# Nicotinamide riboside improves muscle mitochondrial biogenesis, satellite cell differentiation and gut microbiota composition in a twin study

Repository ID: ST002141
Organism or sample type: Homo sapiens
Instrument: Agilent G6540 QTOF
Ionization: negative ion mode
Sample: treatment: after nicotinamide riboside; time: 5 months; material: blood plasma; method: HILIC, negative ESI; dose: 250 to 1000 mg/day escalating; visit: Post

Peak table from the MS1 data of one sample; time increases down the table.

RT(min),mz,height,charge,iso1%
1.80,346.995,1.2e3,-,-
1.80,602.993,1.1e3,-,-
1.80,394.993,1.0e3,-,-
1.80,392.992,9.8e2,-,-
1.80,496.994,9.6e2,-,-
1.80,424.989,8.6e2,-,-
1.81,594.995,1.1e3,-,-
1.81,444.996,9.9e2,-,-
1.81,705.008,8.7e2,-,-
1.82,777.003,9.6e2,-,-
1.82,683.003,9.5e2,-,-
1.82,583.002,9.5e2,-,-
1.82,322.995,8.9e2,-,-
1.82,250.991,8.3e2,-,-
1.83,454.994,1.2e3,-,-
1.83,432.999,1.0e3,-,-
1.83,556.994,9.9e2,-,-
1.83,594.990,9.1e2,-,-
1.83,316.991,8.8e2,-,-
1.83,634.996,8.8e2,-,-
1.83,783.003,8.6e2,-,-
1.83,266.992,8.6e2,-,-
1.83,686.993,8.6e2,-,-
1.83,362.992,8.5e2,-,-
1.84,197.069,1.3e3,-,-
1.84,865.002,1.0e3,-,-
1.84,678.996,1.0e3,-,-
1.84,672.999,9.9e2,-,-
1.84,504.999,9.9e2,-,-
1.84,434.998,9.9e2,-,-
1.84,424.996,9.8e2,-,-
1.84,834.990,8.5e2,-,-
1.85,374.990,1.3e3,-,-
1.85,300.993,1.2e3,-,-
1.85,402.996,1.2e3,-,-
1.85,414.998,1.1e3,-,-
1.85,336.995,1.0e3,-,-
1.85,592.994,1.0e3,-,-
1.85,841.004,9.8e2,-,-
1.85,675.001,9.1e2,-,-
1.85,701.010,8.5e2,-,-
1.86,615.005,8.3e2,-,-
1.86,582.993,8.3e2,-,-
1.86,570.999,8.3e2,-,-
1.87,344.987,1.2e3,-,-
1.87,306.998,1.1e3,-,-
1.87,482.997,1.0e3,-,-
1.87,663.001,9.3e2,-,-
1.87,527.000,8.9e2,-,-
1.87,638.999,8.8e2,-,-
1.87,711.003,8.4e2,-,-
1.88,480.309,1.3e3,-,-
1.88,418.995,1.3e3,-,-
1.88,462.996,1.1e3,-,-
1.88,581.004,9.9e2,-,-
1.88,545.003,9.4e2,-,-
1.88,487.001,9.0e2,-,-
1.88,713.004,8.8e2,-,-
1.88,705.002,8.7e2,-,-
1.89,562.993,1.1e3,-,-
1.89,236.980,1.0e3,-,-
1.89,504.992,9.8e2,-,-
1.89,688.997,9.7e2,-,-
1.89,464.997,9.2e2,-,-
1.89,739.004,9.2e2,-,-
1.89,386.992,9.1e2,-,-
1.89,348.996,8.7e2,-,-
1.89,113.989,8.3e2,-,-
1.90,338.994,1.1e3,-,-
1.90,709.002,1.0e3,-,-
1.90,423.002,1.0e3,-,-
1.90,336.990,1.0e3,-,-
1.90,621.001,1.0e3,-,-
1.90,388.994,9.9e2,-,-
1.90,632.993,9.7e2,-,-
1.90,403.002,9.3e2,-,-
1.90,580.997,9.2e2,-,-
1.91,516.996,1.1e3,-,-
1.91,575.005,1.1e3,-,-
1.91,534.998,1.0e3,-,-
1.91,631.000,9.8e2,-,-
1.91,498.263,9.6e2,-,-
1.91,379.000,9.4e2,-,-
1.91,623.004,8.9e2,-,-
1.91,410.999,8.9e2,-,-
1.91,757.008,8.3e2,-,-
1.91,693.001,8.3e2,-,-
1.92,426.994,9.8e2,-,-
1.92,813.007,8.9e2,-,-
1.92,619.003,8.4e2,-,-
1.93,532.995,1.2e3,-,-
1.93,284.997,9.6e2,-,-
1.93,827.002,9.5e2,-,-
1.93,492.997,9.0e2,-,-
1.93,372.990,8.7e2,-,-
1.93,695.005,8.6e2,-,-
1.94,356.993,1.2e3,-,-
1.94,292.987,1.0e3,-,-
1.94,519.001,1.0e3,-,-
1.94,725.002,8.6e2,-,-
1.94,611.007,8.5e2,-,-
1.95,444.992,1.3e3,-,-
1.95,584.999,1.1e3,-,-
1.95,496.993,1.0e3,-,-
1.95,474.993,1.0e3,-,-
1.95,424.994,9.9e2,-,-
1.95,455.000,8.9e2,-,-
1.96,402.994,1.0e3,-,-
1.96,669.000,9.2e2,-,-
1.96,551.003,8.7e2,-,-
1.96,767.007,8.5e2,-,-
1.97,280.985,1.1e3,-,-
1.97,555.000,1.0e3,-,-
1.97,578.998,1.0e3,-,-
1.97,476.997,9.5e2,-,-
1.97,330.997,8.8e2,-,-
1.98,370.996,1.3e3,-,-
1.98,524.997,1.1e3,-,-
1.98,426.988,1.0e3,-,-
1.98,660.998,9.9e2,-,-
1.98,394.990,9.5e2,-,-
1.98,843.005,9.4e2,-,-
1.98,380.995,9.1e2,-,-
1.98,633.003,8.9e2,-,-
1.98,677.000,8.5e2,-,-
1.99,450.991,1.3e3,-,-
1.99,340.996,1.1e3,-,-
1.99,436.989,1.0e3,-,-
1.99,513.004,9.6e2,-,-
1.99,711.014,9.3e2,-,-
2.00,472.997,1.3e3,-,-
2.00,568.997,1.1e3,-,-
2.00,538.996,1.0e3,-,-
2.00,602.994,9.8e2,-,-
2.00,428.993,9.1e2,-,-
2.01,274.993,1.3e3,-,-
2.01,434.998,1.0e3,-,-
2.01,697.006,9.5e2,-,-
2.01,378.996,9.4e2,-,-
2.01,626.998,9.0e2,-,-
2.01,649.006,8.5e2,-,-
2.01,763.001,8.3e2,-,-
2.02,488.999,1.1e3,-,-
2.02,500.995,1.1e3,-,-
2.02,572.994,1.0e3,-,-
2.02,388.991,1.0e3,-,-
2.02,316.991,9.6e2,-,-
2.02,853.019,9.4e2,-,-
2.02,181.038,8.7e2,-,-
2.02,877.011,8.3e2,-,-
2.04,366.994,1.2e3,-,-
2.04,256.989,1.2e3,-,-
2.04,690.995,8.8e2,-,-
2.05,228.991,1.2e3,-,-
2.05,226.993,1.2e3,-,-
2.05,661.006,8.9e2,-,-
2.05,727.002,8.5e2,-,-
2.06,458.992,1.2e3,-,-
2.06,600.994,1.1e3,-,-
2.06,699.001,1.1e3,-,-
2.06,404.998,9.9e2,-,-
2.06,667.008,9.7e2,-,-
2.06,338.999,9.7e2,-,-
2.06,619.000,9.6e2,-,-
2.06,306.995,9.0e2,-,-
2.06,579.001,8.7e2,-,-
2.06,442.993,8.4e2,-,-
2.07,504.999,1.2e3,-,-
2.07,362.989,1.1e3,-,-
2.07,608.996,1.1e3,-,-
2.07,679.006,1.0e3,-,-
2.07,484.993,8.3e2,-,-
2.08,402.997,1.3e3,-,-
2.08,610.997,9.5e2,-,-
2.08,410.989,9.4e2,-,-
2.08,302.990,8.7e2,-,-
2.08,576.995,8.4e2,-,-
2.09,542.997,1.0e3,-,-
2.09,721.004,1.0e3,-,-
2.09,448.991,9.6e2,-,-
2.09,718.998,9.0e2,-,-
2.09,496.993,8.3e2,-,-
2.10,416.998,1.1e3,-,-
2.10,514.999,1.0e3,-,-
2.10,664.999,1.0e3,-,-
2.10,414.992,9.2e2,-,-
2.10,582.994,8.9e2,-,-
2.10,873.000,8.4e2,-,-
2.11,590.998,1.0e3,-,-
2.11,701.001,1.0e3,-,-
2.11,603.004,8.9e2,-,-
2.11,803.003,8.7e2,-,-
2.11,328.988,8.4e2,-,-
2.12,446.997,9.7e2,-,-
2.12,696.996,9.7e2,-,-
2.12,543.002,9.4e2,-,-
2.12,638.996,8.8e2,-,-
2.12,773.004,8.8e2,-,-
2.12,707.001,8.7e2,-,-
2.12,604.990,8.6e2,-,-
